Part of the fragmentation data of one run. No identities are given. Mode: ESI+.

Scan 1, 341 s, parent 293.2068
119.087 19
152.100 16
165.089 21
181.087 18
201.190 18
224.136 18
276.222 17
277.179 23
291.184 19
293.205 100

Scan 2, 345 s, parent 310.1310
107.085 33
111.047 27
123.044 33
133.095 28
160.123 25
193.120 100
224.275 27
283.027 25
291.200 27
310.131 62

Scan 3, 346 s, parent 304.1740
113.060 100
114.066 7
193.192 15
201.040 23
215.134 11
223.025 6
287.148 13
288.224 31

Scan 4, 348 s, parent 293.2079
109.100 17
147.078 19
151.105 17
174.068 15
183.170 15
201.199 21
209.118 16
275.200 34
277.225 23
293.206 100

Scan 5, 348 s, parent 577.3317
99.043 28
151.068 31
255.149 32
275.123 100
361.193 46
363.206 37
479.317 35
575.024 32
575.361 36
577.332 78

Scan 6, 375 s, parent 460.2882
107.065 28
147.114 31
192.035 28
199.128 30
289.219 31
301.212 28
363.310 100
364.316 30
380.344 40
381.335 29

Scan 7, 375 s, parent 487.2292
113.135 14
132.101 15
194.054 15
248.211 15
310.157 14
367.276 18
407.233 17
479.238 15
485.279 22
487.231 100

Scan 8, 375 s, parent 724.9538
89.060 100
163.109 65
168.104 92
175.095 71
193.122 61
307.165 61
355.197 63
469.328 60
722.464 71
724.956 89

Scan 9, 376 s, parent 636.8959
157.124 39
177.114 65
199.125 41
227.101 36
247.204 100
263.155 35
359.250 35
451.228 38
634.932 38
636.895 65

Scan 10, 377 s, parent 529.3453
85.100 48
98.070 51
201.150 87
221.147 55
245.143 51
413.234 59
413.270 60
447.305 49
527.339 61
529.347 100

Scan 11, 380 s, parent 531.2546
214.061 10
239.085 19
265.101 13
283.175 10
416.399 10
433.273 11
451.366 19
507.497 11
529.349 29
531.253 100

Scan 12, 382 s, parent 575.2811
133.086 7
147.116 6
177.110 6
232.139 7
327.200 9
495.391 6
496.383 7
573.335 10
573.385 8
575.282 100

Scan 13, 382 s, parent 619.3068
109.060 5
159.107 5
178.090 5
265.101 5
351.896 5
450.328 5
499.352 18
500.354 8
539.347 5
619.307 100

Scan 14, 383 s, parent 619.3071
118.089 3
164.076 3
227.133 2
283.148 2
379.689 3
499.356 10
500.356 5
501.368 4
617.418 5
619.307 100

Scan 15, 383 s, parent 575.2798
133.084 7
151.031 6
179.099 6
257.246 10
283.181 7
455.331 10
495.324 11
495.388 10
573.394 6
575.281 100

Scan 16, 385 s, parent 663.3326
89.058 4
133.082 4
177.114 3
543.387 24
543.445 4
544.395 7
561.409 3
563.411 4
583.379 3
663.336 100

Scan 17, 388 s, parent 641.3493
139.886 13
169.086 13
177.129 13
238.965 14
495.313 14
561.398 100
562.399 26
624.396 13
625.397 12
639.412 27

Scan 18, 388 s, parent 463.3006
134.090 19
139.110 17
189.120 18
213.217 19
215.088 17
221.132 30
236.006 24
309.168 17
385.293 48
463.303 100

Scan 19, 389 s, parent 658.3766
133.088 8
189.115 9
239.162 9
333.151 9
362.239 9
505.234 8
561.397 100
562.400 46
563.396 11
589.367 9

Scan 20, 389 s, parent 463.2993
99.045 22
155.104 21
175.100 39
275.200 23
288.110 23
304.154 22
356.376 21
385.304 43
386.295 33
463.301 100

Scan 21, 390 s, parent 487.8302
81.065 62
127.149 74
133.080 100
177.113 69
219.120 68
257.247 82
375.214 54
447.293 60
463.754 59
485.315 63

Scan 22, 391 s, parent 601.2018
296.204 16
335.237 15
370.181 16
381.094 30
417.279 15
439.256 15
481.260 15
518.378 18
519.382 32
601.204 100

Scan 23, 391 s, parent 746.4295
142.102 7
193.104 6
221.138 6
242.215 8
502.275 7
647.514 9
649.453 100
649.578 12
650.451 41
651.459 13

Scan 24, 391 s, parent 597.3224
97.028 21
361.205 19
381.088 24
413.217 24
517.372 100
517.701 18
518.380 27
561.321 20
572.835 21
595.376 44

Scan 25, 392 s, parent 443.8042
89.059 99
111.120 51
131.068 53
133.068 51
133.088 100
144.075 55
177.113 72
435.291 58
435.827 66
441.321 76

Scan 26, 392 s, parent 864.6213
133.086 55
135.102 21
177.109 39
257.243 24
309.191 19
366.134 20
504.312 19
573.297 21
781.537 24
864.630 100

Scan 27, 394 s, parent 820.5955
89.060 22
133.068 23
169.197 19
209.162 19
221.136 27
283.172 30
389.134 22
432.755 23
737.497 23
820.598 100

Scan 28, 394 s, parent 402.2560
85.088 37
89.056 35
136.106 38
177.095 38
283.166 33
325.119 33
375.213 40
385.205 31
396.178 37
400.312 100

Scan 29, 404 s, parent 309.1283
83.087 11
219.217 5
272.244 5
272.879 5
309.130 100

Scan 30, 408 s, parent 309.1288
109.098 14
121.098 13
151.112 12
212.857 10
221.968 11
263.196 8
276.874 14
291.153 8
307.263 9
309.128 100

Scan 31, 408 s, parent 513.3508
133.084 18
162.997 20
167.103 20
177.090 20
289.178 24
305.154 22
391.219 18
399.284 45
511.331 27
513.353 100

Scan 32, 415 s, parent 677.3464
133.077 9
173.129 8
255.155 7
362.196 8
365.124 9
377.256 8
557.395 28
589.298 8
675.461 9
677.347 100

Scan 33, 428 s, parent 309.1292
81.074 4
95.084 5
159.010 4
182.121 4
199.848 7
218.867 4
307.144 5
307.259 8
309.129 100

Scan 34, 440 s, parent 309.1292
123.117 10
163.150 6
169.120 11
245.214 8
268.067 3
276.854 5
307.151 8
307.256 10
309.128 100

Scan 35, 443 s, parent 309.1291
96.089 8
149.131 5
155.102 5
197.197 7
212.088 8
218.867 8
223.097 6
245.252 5
264.205 5
309.130 100

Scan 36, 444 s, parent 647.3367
133.080 9
249.104 11
294.244 8
303.231 8
425.254 9
527.395 20
527.466 10
528.389 18
567.452 16
647.343 100

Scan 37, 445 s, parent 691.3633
133.087 6
239.085 8
241.113 7
327.134 7
327.285 6
483.368 6
571.335 7
571.413 21
572.422 18
691.369 100

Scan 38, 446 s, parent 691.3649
177.101 6
266.112 6
337.110 6
406.195 6
449.093 6
501.708 7
571.421 13
611.492 6
642.405 7
691.370 100

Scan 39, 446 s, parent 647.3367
133.080 6
239.085 6
337.088 6
368.723 6
384.732 7
426.350 6
457.292 6
527.319 6
527.383 12
647.342 100

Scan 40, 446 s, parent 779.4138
389.166 10
503.311 11
615.438 10
626.175 10
633.021 10
659.471 20
659.504 18
715.248 11
772.613 14
779.415 100

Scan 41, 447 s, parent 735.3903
221.147 9
285.280 8
287.154 7
392.287 8
615.453 7
616.451 13
631.443 9
633.426 7
692.382 8
735.388 100

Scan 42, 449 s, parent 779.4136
115.111 19
281.135 19
331.176 23
457.338 19
659.464 22
678.477 26
751.414 19
776.522 34
776.707 19
779.414 100

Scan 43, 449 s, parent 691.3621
239.088 13
265.154 15
279.081 15
417.294 15
571.414 15
572.486 14
587.402 14
643.434 19
673.434 16
691.365 100

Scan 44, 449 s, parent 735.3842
327.216 9
391.273 14
413.309 9
432.826 10
453.242 11
615.449 15
635.458 11
655.314 14
717.379 11
735.395 100

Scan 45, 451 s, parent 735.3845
143.111 25
184.077 19
224.148 18
230.992 18
293.152 20
615.442 20
634.456 29
731.466 26
732.486 34
735.395 100

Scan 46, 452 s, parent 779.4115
133.082 25
188.032 26
324.237 25
448.866 25
469.778 27
532.913 30
564.373 27
659.473 34
777.603 25
779.414 100

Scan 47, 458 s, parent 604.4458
81.032 11
211.090 8
280.163 8
329.181 8
376.208 8
377.240 9
386.741 11
483.357 9
559.409 10
604.443 100

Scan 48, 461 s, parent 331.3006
97.067 23
135.081 27
158.992 27
202.863 21
243.216 19
313.296 18
314.298 18
331.298 100

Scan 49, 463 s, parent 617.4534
101.093 71
133.080 51
147.148 61
163.081 54
175.113 100
426.099 73
551.394 56
610.428 56
615.343 56
615.435 59

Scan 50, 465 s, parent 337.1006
249.154 11
277.219 13
297.278 23
304.859 14
307.228 17
337.103 100

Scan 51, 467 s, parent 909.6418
217.170 5
329.197 5
466.064 8
513.667 5
605.176 5
737.484 5
892.986 5
905.681 6
906.700 7
909.648 100

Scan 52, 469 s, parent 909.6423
231.199 16
379.950 16
587.464 14
601.258 15
746.712 17
874.420 13
906.699 12
907.703 14
908.141 16
909.643 100

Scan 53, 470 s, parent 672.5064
101.077 18
118.089 18
123.108 20
286.277 19
303.147 15
359.168 16
463.771 15
669.482 15
670.463 16
672.511 100

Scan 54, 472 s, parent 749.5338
101.073 19
147.037 20
181.082 20
275.775 13
350.711 17
463.253 22
497.165 19
629.844 13
745.597 14
749.538 100

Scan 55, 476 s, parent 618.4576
228.911 76
244.925 88
255.162 79
265.174 100
311.955 79
312.184 64
391.973 70
393.978 70
497.396 91
538.417 64

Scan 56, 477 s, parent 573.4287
87.062 7
134.091 6
209.154 7
232.910 5
261.110 9
283.186 6
337.129 5
493.410 9
553.469 7
573.436 100

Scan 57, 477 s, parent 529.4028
137.100 13
184.899 11
417.246 7
432.706 7
449.381 7
451.320 6
480.901 8
523.721 10
527.344 6
529.407 100

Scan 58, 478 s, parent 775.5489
295.166 71
307.224 79
319.207 74
376.854 62
377.121 65
541.961 76
597.030 68
748.273 100
772.628 65
773.608 76

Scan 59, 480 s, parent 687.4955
91.066 12
117.085 11
153.099 13
218.910 12
326.909 10
337.098 12
347.154 11
477.717 10
491.262 10
687.498 100

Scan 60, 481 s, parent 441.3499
95.084 21
97.098 20
272.931 27
325.784 20
379.825 25
405.709 22
439.192 22
439.318 23
439.810 25
441.356 100

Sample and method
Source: Homo sapiens
Instrument: maXis
This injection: material: skin swab, upper back; method: reverse phase C18, positive ESI, Maxis Impact II; time: Week 3; clinical group: healthy
Data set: Lululemon clothes study
